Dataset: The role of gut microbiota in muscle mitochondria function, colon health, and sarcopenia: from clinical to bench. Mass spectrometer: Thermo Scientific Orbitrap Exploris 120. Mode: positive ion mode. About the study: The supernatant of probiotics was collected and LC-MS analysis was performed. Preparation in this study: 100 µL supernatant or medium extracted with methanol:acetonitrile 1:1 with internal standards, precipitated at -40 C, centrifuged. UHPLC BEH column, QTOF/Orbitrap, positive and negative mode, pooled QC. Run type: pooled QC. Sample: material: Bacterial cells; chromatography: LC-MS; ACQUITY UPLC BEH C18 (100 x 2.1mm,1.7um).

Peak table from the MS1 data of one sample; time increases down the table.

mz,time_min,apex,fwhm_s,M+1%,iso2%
629.4,2.72,1.2e6,6,-,-
445.1,2.72,1.2e6,3,-,-
207.1,2.72,1.1e6,3,-,-
827.0,2.72,1.0e6,3,-,-
371.2,2.72,9.8e5,5,-,-
451.2,2.72,6.2e5,3,-,-
150.1,2.72,5.8e5,3,-,-
783.4,2.72,5.7e5,3,-,-
672.4,2.72,4.6e5,4,-,-
330.2,2.73,4.7e6,3,19,-
280.1,2.73,2.4e6,4,-,-
892.5,2.73,6.7e5,3,-,-
140.1,2.74,2.3e6,4,-,-
490.3,2.74,1.7e6,3,-,-
708.4,2.74,4.3e5,7,-,-
352.2,2.76,5.6e6,3,18,-
469.3,2.76,2.2e6,3,-,-
491.3,2.76,9.6e5,3,-,-
156.0,2.76,9.1e5,5,-,-
650.4,2.76,4.4e5,4,-,-
257.1,2.77,6.4e6,4,-,-
504.3,2.77,1.9e6,3,-,-
387.3,2.78,5.5e6,4,22,-
263.1,2.78,3.1e6,3,-,-
482.3,2.78,1.2e6,5,23,-
502.3,2.78,7.7e5,4,21,-
252.1,2.79,6.2e6,3,-,-
647.4,2.79,5.1e6,4,32,9
203.1,2.79,3.7e6,3,-,-
176.1,2.79,2.1e6,4,-,-
378.2,2.79,1.6e6,5,37,-
148.1,2.79,1.5e6,3,-,-
615.3,2.79,1.1e6,3,-,-
173.1,2.79,1.1e6,3,-,-
333.2,2.79,1.0e6,3,-,-
241.1,2.79,9.2e5,2,-,-
342.1,2.79,8.7e5,2,-,-
449.2,2.79,7.3e5,13,-,-
180.1,2.79,6.2e5,3,-,-
245.1,2.79,5.6e5,3,-,-
